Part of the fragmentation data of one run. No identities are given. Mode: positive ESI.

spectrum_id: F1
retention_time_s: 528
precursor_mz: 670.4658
mz_values: [117.091, 157.104, 157.126, 175.135, 177.121, 186.128, 233.179, 244.169, 255.160, 313.205, 325.201, 331.215, 337.105, 365.135, 389.257, 390.261, 429.285, 447.299, 448.301, 505.342, 506.343, 561.374, 563.383, 621.424, 667.467, 667.523, 668.515, 670.466]
intensity_values: [3, 1, 1, 2, 1, 2, 1, 1, 1, 1, 1, 2, 1, 1, 2, 1, 1, 2, 1, 2, 1, 1, 2, 1, 1, 2, 1, 100]

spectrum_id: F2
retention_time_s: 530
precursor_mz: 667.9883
mz_values: [81.032, 99.081, 108.087, 115.077, 117.093, 157.105, 157.124, 175.134, 215.146, 233.175, 313.201, 325.201, 331.216, 337.107, 365.140, 371.245, 387.243, 389.258, 390.267, 447.300, 448.297, 505.340, 563.386, 564.382, 621.422, 622.426, 664.479, 665.439]
intensity_values: [16, 13, 14, 16, 100, 15, 24, 47, 12, 27, 39, 20, 18, 16, 36, 17, 12, 57, 11, 65, 16, 41, 53, 12, 24, 16, 13, 15]

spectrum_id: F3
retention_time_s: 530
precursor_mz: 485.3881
mz_values: [483.353, 485.389]
intensity_values: [5, 100]

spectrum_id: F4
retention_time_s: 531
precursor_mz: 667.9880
mz_values: [115.078, 117.092, 118.096, 157.105, 175.135, 186.128, 233.179, 255.156, 278.996, 313.204, 325.201, 331.216, 337.111, 365.138, 371.238, 389.256, 407.215, 447.299, 448.298, 503.326, 505.342, 506.342, 545.366, 563.386, 564.390, 621.419, 664.440, 665.499]
intensity_values: [38, 100, 17, 43, 81, 23, 42, 16, 14, 31, 39, 31, 40, 40, 14, 57, 18, 54, 15, 22, 55, 24, 20, 32, 19, 49, 17, 27]

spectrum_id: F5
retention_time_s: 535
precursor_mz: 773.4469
mz_values: [337.107, 338.110, 459.329, 460.332, 461.335]
intensity_values: [29, 4, 100, 28, 5]

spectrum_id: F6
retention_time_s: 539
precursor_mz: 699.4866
mz_values: [99.082, 115.076, 117.091, 157.103, 157.124, 175.134, 176.138, 184.074, 186.126, 233.180, 261.107, 311.298, 313.203, 331.212, 337.110, 349.192, 371.253, 389.255, 447.298, 505.342, 563.381, 564.387, 621.425, 679.467, 696.460, 696.952, 697.489, 699.486]
intensity_values: [1, 1, 3, 1, 1, 2, 1, 2, 1, 2, 1, 2, 1, 1, 2, 1, 1, 3, 4, 2, 1, 1, 2, 1, 1, 1, 1, 100]

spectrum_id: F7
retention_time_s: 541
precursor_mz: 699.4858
mz_values: [99.080, 115.076, 117.093, 157.106, 175.134, 186.127, 215.148, 233.176, 313.203, 331.212, 337.105, 371.240, 389.255, 390.260, 429.287, 447.296, 448.303, 503.328, 505.337, 506.338, 563.380, 564.396, 621.420, 622.431, 679.466, 680.468, 697.484, 699.486]
intensity_values: [1, 1, 3, 1, 3, 1, 1, 1, 1, 1, 1, 1, 3, 1, 1, 3, 1, 1, 2, 1, 2, 1, 2, 1, 1, 1, 1, 100]

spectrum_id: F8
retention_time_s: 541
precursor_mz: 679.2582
mz_values: [87.045, 99.081, 108.088, 117.092, 157.125, 175.134, 233.179, 337.108, 338.111, 365.140, 366.144, 367.143]
intensity_values: [3, 2, 3, 5, 3, 4, 2, 51, 9, 100, 21, 3]

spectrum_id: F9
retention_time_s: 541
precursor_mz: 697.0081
mz_values: [81.031, 99.080, 115.076, 117.092, 157.106, 175.135, 186.128, 215.148, 233.177, 291.220, 313.206, 331.213, 332.218, 337.106, 371.242, 389.255, 447.299, 448.300, 487.326, 505.340, 506.344, 563.382, 621.431, 622.430, 679.466, 693.469, 694.466, 695.478]
intensity_values: [20, 18, 32, 100, 73, 85, 38, 24, 76, 19, 30, 31, 14, 26, 22, 93, 88, 21, 15, 74, 14, 59, 62, 15, 48, 19, 25, 17]

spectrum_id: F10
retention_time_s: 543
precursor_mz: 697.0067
mz_values: [99.083, 115.075, 117.092, 157.105, 157.122, 175.134, 186.125, 215.148, 233.176, 291.218, 313.198, 331.214, 337.106, 371.246, 389.253, 445.280, 447.300, 448.300, 505.341, 506.346, 563.380, 621.422, 622.429, 679.470, 680.475, 693.462, 694.472, 695.470]
intensity_values: [18, 22, 100, 45, 29, 98, 27, 28, 39, 16, 29, 33, 25, 24, 93, 17, 94, 26, 67, 21, 66, 72, 24, 37, 17, 44, 27, 27]

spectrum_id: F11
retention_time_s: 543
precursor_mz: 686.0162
mz_values: [81.031, 99.080, 115.076, 117.092, 157.103, 157.123, 175.135, 186.125, 233.177, 255.161, 291.218, 313.200, 331.214, 337.109, 371.241, 389.255, 445.282, 447.295, 448.303, 487.328, 505.340, 506.344, 561.366, 563.384, 564.389, 621.421, 622.425, 679.469]
intensity_values: [15, 22, 49, 100, 15, 19, 64, 12, 28, 11, 12, 33, 27, 23, 15, 67, 15, 92, 21, 12, 66, 15, 14, 56, 18, 31, 15, 34]

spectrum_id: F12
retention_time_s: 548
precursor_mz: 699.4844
mz_values: [87.046, 115.075, 117.091, 175.135, 184.076, 233.183, 337.107, 355.288, 365.139, 366.138, 387.239, 389.252, 401.228, 447.297, 503.327, 505.346, 621.414, 622.415, 697.456, 697.524, 697.959, 699.487]
intensity_values: [2, 5, 10, 4, 2, 2, 2, 2, 2, 2, 2, 2, 2, 6, 2, 2, 2, 2, 2, 2, 2, 100]

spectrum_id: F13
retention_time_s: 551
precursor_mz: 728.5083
mz_values: [99.082, 117.092, 157.104, 157.122, 175.133, 186.127, 244.168, 331.214, 337.112, 365.140, 371.248, 389.254, 429.288, 447.297, 505.337, 506.345, 563.377, 564.387, 621.425, 679.467, 724.979, 725.506, 725.842, 725.993, 726.176, 726.513, 726.846, 728.507]
intensity_values: [1, 4, 2, 2, 2, 1, 1, 1, 2, 1, 1, 3, 1, 4, 3, 1, 3, 1, 2, 2, 4, 21, 21, 2, 15, 10, 3, 100]

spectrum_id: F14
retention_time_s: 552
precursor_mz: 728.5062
mz_values: [117.092, 157.107, 157.123, 175.134, 186.126, 215.148, 233.175, 313.200, 331.215, 337.111, 389.254, 390.263, 447.296, 448.298, 505.337, 563.382, 564.386, 621.427, 622.432, 679.470, 680.471, 724.977, 725.503, 725.843, 726.176, 726.510, 726.841, 728.507]
intensity_values: [4, 2, 1, 2, 2, 1, 2, 1, 1, 1, 4, 1, 4, 1, 3, 3, 1, 2, 1, 2, 1, 2, 12, 17, 14, 5, 2, 100]

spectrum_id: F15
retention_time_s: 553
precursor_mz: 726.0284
mz_values: [81.031, 99.079, 115.076, 117.091, 157.105, 157.122, 175.134, 186.127, 215.149, 233.177, 244.171, 313.202, 331.214, 371.243, 389.255, 390.257, 409.269, 429.292, 447.297, 448.300, 496.336, 505.338, 506.344, 563.384, 621.427, 622.425, 679.467, 724.474]
intensity_values: [20, 28, 23, 73, 45, 23, 87, 42, 26, 31, 20, 30, 24, 22, 90, 20, 21, 22, 100, 24, 21, 85, 26, 72, 55, 20, 57, 44]

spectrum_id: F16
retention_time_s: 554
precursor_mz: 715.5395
mz_values: [87.044, 99.081, 108.086, 115.076, 117.091, 157.105, 157.125, 175.134, 186.125, 233.178, 313.202, 331.211, 371.243, 389.254, 390.254, 409.273, 438.293, 447.296, 448.299, 467.311, 496.338, 505.341, 506.342, 563.381, 564.384, 621.427, 622.423, 679.466]
intensity_values: [18, 28, 21, 43, 100, 34, 35, 64, 25, 32, 42, 28, 27, 77, 13, 13, 17, 92, 20, 13, 13, 81, 14, 65, 22, 48, 20, 53]

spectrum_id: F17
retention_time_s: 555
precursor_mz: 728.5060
mz_values: [115.076, 117.091, 157.104, 157.124, 175.135, 186.127, 215.147, 233.177, 313.199, 331.212, 337.107, 371.244, 389.254, 447.298, 448.300, 505.342, 563.383, 564.386, 621.423, 622.429, 679.468, 680.465, 725.505, 725.841, 726.173, 726.510, 726.849, 728.506]
intensity_values: [1, 3, 1, 1, 2, 1, 1, 1, 1, 1, 3, 1, 4, 3, 1, 3, 2, 1, 2, 1, 2, 1, 11, 11, 8, 4, 2, 100]

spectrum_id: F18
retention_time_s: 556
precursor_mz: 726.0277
mz_values: [99.080, 115.076, 117.092, 157.106, 175.134, 186.126, 215.146, 233.178, 313.204, 331.212, 337.108, 371.244, 389.254, 409.274, 445.280, 447.299, 467.312, 496.327, 505.339, 506.344, 525.360, 561.366, 563.385, 621.420, 622.429, 679.468, 680.473, 724.477]
intensity_values: [30, 46, 82, 41, 64, 43, 21, 39, 39, 29, 62, 20, 91, 22, 21, 100, 20, 21, 85, 25, 20, 22, 69, 51, 20, 46, 24, 32]

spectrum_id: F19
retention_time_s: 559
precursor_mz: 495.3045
mz_values: [381.808, 495.303]
intensity_values: [4, 100]

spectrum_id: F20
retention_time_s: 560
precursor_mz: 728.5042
mz_values: [115.077, 117.091, 157.109, 175.139, 186.127, 233.177, 337.107, 389.254, 447.294, 505.335, 563.383, 621.423, 679.469, 725.415, 725.506, 725.765, 725.839, 726.039, 726.175, 726.442, 726.508, 726.836, 726.992, 728.504]
intensity_values: [5, 4, 2, 2, 2, 2, 7, 4, 4, 4, 2, 3, 4, 3, 79, 4, 90, 2, 78, 2, 36, 12, 4, 100]

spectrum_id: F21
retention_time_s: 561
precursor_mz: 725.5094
mz_values: [99.079, 115.076, 117.093, 175.133, 233.180, 255.153, 331.208, 337.104, 351.226, 371.246, 380.251, 389.256, 409.274, 409.773, 438.293, 447.299, 467.313, 467.819, 496.337, 496.841, 505.339, 563.381, 583.904, 621.423, 667.328, 679.468, 723.398, 725.505]
intensity_values: [4, 7, 9, 8, 6, 4, 4, 6, 5, 4, 5, 13, 10, 6, 11, 15, 8, 5, 10, 5, 8, 10, 4, 12, 4, 10, 16, 100]

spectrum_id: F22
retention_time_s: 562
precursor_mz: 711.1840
mz_values: [87.045, 99.080, 108.087, 115.076, 117.092, 137.107, 157.124, 166.130, 175.134, 195.151, 233.175, 291.222, 337.107, 365.138, 366.143, 367.142, 389.256, 447.297, 505.340, 563.384, 621.417, 679.469, 690.475, 690.976, 707.496, 708.507, 709.427, 709.476]
intensity_values: [43, 32, 46, 21, 55, 21, 27, 15, 52, 13, 32, 14, 39, 100, 68, 12, 18, 26, 33, 18, 13, 16, 14, 12, 12, 11, 11, 10]

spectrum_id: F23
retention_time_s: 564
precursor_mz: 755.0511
mz_values: [99.081, 115.076, 117.092, 157.104, 157.123, 175.135, 186.125, 215.150, 233.177, 273.193, 291.221, 313.203, 331.212, 389.253, 390.258, 447.297, 448.304, 487.330, 505.340, 506.344, 563.382, 564.394, 621.423, 622.431, 679.470, 680.475, 737.509, 738.504]
intensity_values: [34, 18, 70, 37, 22, 100, 70, 20, 46, 14, 12, 24, 29, 61, 20, 89, 21, 12, 86, 24, 70, 16, 56, 25, 45, 20, 48, 14]

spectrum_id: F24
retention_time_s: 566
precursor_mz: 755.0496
mz_values: [87.046, 115.076, 117.091, 157.105, 175.134, 186.126, 215.147, 233.175, 244.168, 255.156, 313.201, 331.214, 337.108, 371.243, 389.256, 447.297, 448.298, 505.341, 506.344, 563.381, 564.385, 619.401, 621.427, 622.428, 679.467, 680.474, 737.505, 738.516]
intensity_values: [14, 24, 89, 56, 94, 47, 25, 37, 15, 15, 26, 25, 13, 14, 87, 100, 21, 83, 28, 72, 18, 16, 70, 16, 47, 24, 42, 20]

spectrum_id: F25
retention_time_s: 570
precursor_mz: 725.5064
mz_values: [117.092, 337.107, 342.224, 351.228, 380.247, 380.751, 389.251, 409.267, 409.774, 429.285, 438.293, 438.798, 447.293, 467.310, 467.821, 496.333, 496.831, 505.340, 525.356, 525.858, 554.369, 554.883, 563.381, 583.406, 621.423, 679.464, 722.488, 725.506]
intensity_values: [6, 4, 2, 4, 6, 2, 7, 6, 4, 3, 9, 5, 7, 8, 4, 8, 4, 6, 5, 4, 4, 2, 5, 4, 5, 6, 2, 100]

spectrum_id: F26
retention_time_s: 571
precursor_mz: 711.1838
mz_values: [79.067, 87.045, 99.080, 101.060, 108.086, 115.076, 117.092, 137.107, 157.124, 166.129, 175.134, 186.127, 195.150, 215.148, 233.175, 337.108, 365.138, 366.142, 367.145, 367.274, 447.299, 505.341, 563.386, 621.422, 679.465, 707.506, 708.512, 709.470]
intensity_values: [10, 22, 22, 9, 69, 18, 41, 31, 27, 25, 51, 12, 16, 11, 25, 23, 100, 68, 12, 9, 15, 25, 25, 14, 19, 10, 10, 11]

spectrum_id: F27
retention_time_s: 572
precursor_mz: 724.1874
mz_values: [99.081, 115.077, 117.091, 157.103, 157.126, 175.132, 233.180, 331.210, 351.225, 380.250, 389.259, 409.271, 409.774, 438.299, 438.789, 447.292, 467.319, 467.816, 496.337, 505.345, 525.354, 525.861, 563.379, 621.427, 679.468, 720.496, 720.991, 721.494]
intensity_values: [49, 48, 71, 57, 52, 53, 77, 62, 46, 43, 46, 84, 48, 76, 43, 97, 96, 47, 66, 66, 41, 41, 54, 74, 85, 54, 100, 63]

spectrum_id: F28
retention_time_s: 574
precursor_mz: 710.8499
mz_values: [87.044, 99.081, 108.086, 115.076, 117.092, 137.107, 157.122, 166.128, 175.135, 186.118, 195.150, 224.178, 233.178, 331.213, 337.109, 365.139, 366.144, 367.144, 389.255, 447.293, 505.345, 506.337, 563.383, 621.427, 679.473, 707.500, 708.177, 708.508]
intensity_values: [7, 10, 23, 10, 27, 12, 11, 9, 19, 3, 7, 3, 14, 3, 17, 100, 36, 4, 8, 11, 9, 4, 9, 8, 10, 10, 5, 5]

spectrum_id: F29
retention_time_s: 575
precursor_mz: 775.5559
mz_values: [81.031, 99.082, 115.076, 117.092, 157.104, 157.124, 159.140, 175.134, 186.126, 233.177, 255.157, 291.220, 313.201, 331.212, 389.255, 447.295, 448.304, 503.324, 505.340, 506.342, 563.382, 564.390, 619.409, 621.424, 622.424, 679.464, 680.472, 737.506]
intensity_values: [16, 14, 24, 100, 25, 27, 13, 71, 24, 40, 15, 14, 17, 14, 47, 62, 19, 13, 48, 17, 47, 17, 11, 38, 18, 36, 19, 32]

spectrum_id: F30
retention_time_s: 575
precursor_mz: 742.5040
mz_values: [87.045, 115.078, 117.090, 157.124, 175.135, 186.127, 200.121, 261.166, 337.105, 365.141, 389.258, 447.296, 563.380, 621.418, 661.451, 679.474, 719.499, 720.007, 726.177, 737.518, 738.510, 739.569, 742.503]
intensity_values: [5, 2, 5, 2, 2, 2, 2, 2, 6, 3, 2, 4, 2, 3, 2, 2, 3, 2, 3, 3, 2, 2, 100]

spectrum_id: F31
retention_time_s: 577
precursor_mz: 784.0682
mz_values: [99.080, 115.075, 117.092, 157.105, 157.124, 175.135, 186.125, 215.146, 233.176, 291.217, 313.202, 331.211, 337.107, 371.245, 389.254, 447.297, 448.297, 505.336, 506.341, 563.383, 564.380, 621.423, 622.429, 679.465, 680.467, 725.837, 737.510, 738.512]
intensity_values: [24, 38, 97, 45, 42, 100, 45, 22, 46, 19, 27, 22, 17, 16, 62, 84, 24, 81, 22, 84, 24, 73, 24, 55, 24, 17, 38, 16]

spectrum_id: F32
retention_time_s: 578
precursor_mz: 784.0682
mz_values: [87.044, 99.081, 115.076, 117.091, 157.105, 157.122, 175.134, 186.125, 215.146, 233.176, 291.219, 313.201, 331.213, 337.107, 389.253, 447.295, 448.302, 505.338, 506.340, 561.363, 563.383, 564.383, 621.423, 622.429, 679.466, 680.468, 737.504, 738.506]
intensity_values: [19, 32, 36, 84, 37, 53, 81, 60, 27, 47, 16, 24, 21, 15, 67, 100, 22, 79, 27, 17, 85, 19, 78, 23, 64, 20, 38, 16]

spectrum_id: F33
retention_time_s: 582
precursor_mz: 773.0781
mz_values: [81.031, 87.044, 99.080, 115.076, 117.091, 157.104, 157.123, 175.133, 186.126, 233.176, 313.203, 331.214, 387.239, 389.254, 445.280, 447.298, 448.304, 503.325, 505.339, 561.367, 563.377, 564.387, 621.423, 622.428, 677.451, 679.466, 737.504, 771.526]
intensity_values: [11, 16, 16, 54, 52, 18, 25, 43, 14, 28, 11, 18, 12, 46, 20, 44, 10, 16, 48, 12, 43, 12, 36, 17, 12, 31, 18, 100]

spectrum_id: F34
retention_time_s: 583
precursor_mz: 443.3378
mz_values: [105.033, 259.036, 315.102, 351.811, 389.177, 443.339]
intensity_values: [3, 6, 9, 4, 8, 100]

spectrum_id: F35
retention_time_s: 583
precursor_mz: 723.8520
mz_values: [87.046, 117.090, 157.123, 175.135, 186.125, 233.178, 337.108, 351.225, 365.141, 380.257, 380.751, 389.256, 409.273, 438.293, 438.793, 447.297, 467.319, 467.813, 496.335, 496.840, 505.342, 525.353, 554.374, 554.885, 563.379, 621.417, 679.465, 680.468]
intensity_values: [36, 95, 50, 73, 54, 85, 54, 78, 34, 37, 39, 81, 63, 93, 53, 61, 76, 52, 73, 38, 100, 49, 60, 43, 40, 83, 68, 47]

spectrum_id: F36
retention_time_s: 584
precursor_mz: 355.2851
mz_values: [115.963, 355.284]
intensity_values: [5, 100]

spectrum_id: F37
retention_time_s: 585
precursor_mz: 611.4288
mz_values: [115.111, 267.160, 337.106, 365.137, 611.431]
intensity_values: [2, 2, 4, 3, 100]

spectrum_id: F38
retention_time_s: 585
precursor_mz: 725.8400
mz_values: [108.086, 117.091, 157.126, 175.135, 233.176, 273.189, 313.206, 337.109, 342.222, 371.244, 380.248, 380.751, 389.250, 409.269, 438.292, 438.791, 447.299, 467.317, 467.819, 496.334, 505.342, 525.352, 554.380, 554.881, 563.380, 621.430, 679.467, 725.839]
intensity_values: [4, 8, 3, 6, 5, 3, 3, 7, 2, 5, 5, 3, 5, 3, 8, 3, 4, 5, 5, 4, 5, 5, 4, 3, 3, 3, 4, 100]

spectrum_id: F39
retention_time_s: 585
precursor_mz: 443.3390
mz_values: [179.073, 259.036, 315.102, 333.110, 389.168, 441.320, 443.337]
intensity_values: [5, 6, 8, 4, 7, 6, 100]

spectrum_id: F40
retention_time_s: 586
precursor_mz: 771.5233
mz_values: [87.042, 99.081, 115.075, 117.090, 175.135, 337.107, 365.142, 387.234, 389.249, 447.296, 475.288, 505.336, 563.374, 621.428, 679.465, 748.519, 769.212, 771.522]
intensity_values: [4, 3, 4, 2, 5, 7, 3, 2, 3, 4, 2, 6, 3, 4, 4, 4, 2, 100]

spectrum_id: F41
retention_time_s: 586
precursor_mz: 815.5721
mz_values: [99.080, 115.074, 117.092, 157.104, 157.124, 175.135, 186.124, 215.146, 233.177, 244.168, 313.208, 331.213, 337.108, 389.255, 447.294, 448.317, 505.340, 506.342, 563.385, 564.385, 621.424, 622.428, 679.471, 680.459, 737.506, 795.552, 796.549, 815.568]
intensity_values: [1, 2, 4, 1, 2, 5, 2, 2, 1, 1, 2, 2, 3, 3, 5, 1, 4, 2, 4, 2, 5, 1, 3, 1, 3, 3, 2, 100]

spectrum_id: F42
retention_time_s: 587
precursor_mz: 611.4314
mz_values: [173.153, 337.110, 365.146, 609.340, 611.431]
intensity_values: [4, 7, 6, 7, 100]

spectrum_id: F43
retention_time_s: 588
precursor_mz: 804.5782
mz_values: [99.081, 115.076, 117.091, 157.105, 157.124, 175.134, 186.125, 233.177, 313.202, 331.212, 371.243, 389.255, 390.259, 447.296, 448.300, 496.334, 505.339, 506.341, 563.383, 564.384, 621.425, 622.427, 679.465, 737.506, 738.510, 795.545, 796.550, 802.894]
intensity_values: [23, 46, 92, 28, 31, 89, 38, 47, 16, 19, 15, 49, 16, 60, 21, 15, 71, 15, 61, 25, 52, 19, 47, 35, 17, 22, 17, 100]

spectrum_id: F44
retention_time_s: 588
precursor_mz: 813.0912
mz_values: [99.079, 115.075, 117.091, 157.105, 157.123, 175.134, 186.126, 215.147, 233.178, 244.165, 273.188, 331.215, 337.106, 389.254, 447.298, 505.337, 506.339, 561.361, 563.380, 564.383, 619.415, 621.425, 622.421, 679.461, 680.471, 737.512, 738.516, 795.543]
intensity_values: [31, 33, 60, 41, 38, 86, 46, 24, 54, 24, 18, 20, 27, 73, 100, 69, 28, 19, 96, 31, 19, 64, 26, 62, 24, 48, 29, 33]

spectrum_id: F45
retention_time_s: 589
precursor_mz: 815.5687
mz_values: [87.043, 99.081, 115.075, 117.091, 157.105, 157.123, 175.133, 186.126, 233.175, 244.169, 313.201, 331.210, 337.109, 389.253, 390.255, 447.296, 505.337, 506.342, 563.381, 564.387, 621.425, 622.430, 679.464, 680.466, 737.512, 738.509, 795.551, 815.569]
intensity_values: [1, 2, 1, 4, 2, 2, 3, 3, 1, 1, 1, 1, 1, 3, 1, 5, 4, 1, 3, 1, 4, 1, 3, 1, 3, 1, 2, 100]

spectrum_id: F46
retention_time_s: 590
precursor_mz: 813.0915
mz_values: [99.081, 115.075, 117.092, 157.105, 157.122, 175.134, 186.126, 215.147, 233.177, 244.170, 313.203, 331.212, 337.101, 389.254, 390.256, 447.297, 448.298, 505.340, 563.383, 564.382, 621.423, 622.427, 679.466, 680.469, 737.507, 738.512, 795.549, 796.559]
intensity_values: [29, 31, 100, 55, 45, 90, 39, 32, 44, 25, 23, 23, 21, 68, 22, 99, 24, 73, 96, 24, 88, 38, 60, 27, 63, 27, 49, 28]

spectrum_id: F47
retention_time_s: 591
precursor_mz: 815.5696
mz_values: [99.081, 115.075, 117.092, 157.104, 157.121, 175.134, 186.125, 215.147, 233.177, 244.167, 273.189, 313.202, 331.213, 371.243, 389.254, 447.297, 505.337, 506.338, 563.381, 564.382, 621.422, 622.428, 679.465, 680.467, 737.509, 738.517, 795.547, 815.569]
intensity_values: [2, 1, 4, 2, 1, 3, 3, 1, 2, 1, 1, 1, 1, 1, 4, 5, 4, 1, 4, 1, 4, 1, 4, 1, 2, 1, 2, 100]

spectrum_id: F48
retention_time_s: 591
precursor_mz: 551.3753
mz_values: [155.080, 174.074, 175.072, 203.094, 207.017, 209.031, 232.113, 233.076, 247.048, 249.063, 251.060, 261.130, 305.096, 307.101, 337.103, 365.147, 389.253, 405.213, 423.191, 447.297, 505.342, 540.281, 549.368, 549.696, 551.376]
intensity_values: [4, 15, 7, 11, 4, 7, 6, 4, 4, 10, 7, 5, 6, 5, 7, 7, 6, 4, 4, 9, 4, 5, 5, 8, 100]

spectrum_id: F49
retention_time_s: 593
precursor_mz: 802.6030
mz_values: [99.081, 115.076, 117.091, 157.105, 157.123, 175.133, 186.125, 233.176, 313.201, 331.214, 387.238, 389.255, 445.281, 447.297, 448.303, 503.323, 505.337, 561.363, 563.382, 564.382, 621.422, 679.463, 680.470, 737.505, 795.547, 796.554, 800.545, 801.045]
intensity_values: [31, 63, 100, 29, 48, 78, 50, 50, 34, 34, 27, 66, 30, 95, 31, 22, 92, 24, 71, 19, 61, 59, 21, 46, 44, 22, 93, 97]

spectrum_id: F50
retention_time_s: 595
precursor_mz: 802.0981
mz_values: [87.045, 99.081, 115.075, 117.092, 157.104, 157.123, 175.133, 186.126, 233.177, 313.202, 331.211, 387.241, 389.254, 445.278, 447.295, 503.323, 505.336, 561.367, 563.383, 621.421, 622.426, 677.457, 679.464, 680.466, 737.506, 738.509, 795.551, 800.544]
intensity_values: [10, 14, 28, 37, 12, 20, 39, 16, 19, 16, 14, 9, 26, 9, 30, 9, 33, 12, 41, 28, 10, 9, 24, 9, 16, 9, 16, 100]

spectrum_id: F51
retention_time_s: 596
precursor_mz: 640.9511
mz_values: [173.154, 325.202, 337.106, 639.444, 640.952]
intensity_values: [4, 10, 14, 5, 100]

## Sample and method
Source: Homo sapiens
Mass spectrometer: maXis
Preparation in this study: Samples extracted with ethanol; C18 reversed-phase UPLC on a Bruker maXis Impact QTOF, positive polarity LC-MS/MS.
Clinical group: healthy late preterm infant
Material: oral cavity swab
Method: C18 RP-UPLC maXis Impact positive mode
Tags: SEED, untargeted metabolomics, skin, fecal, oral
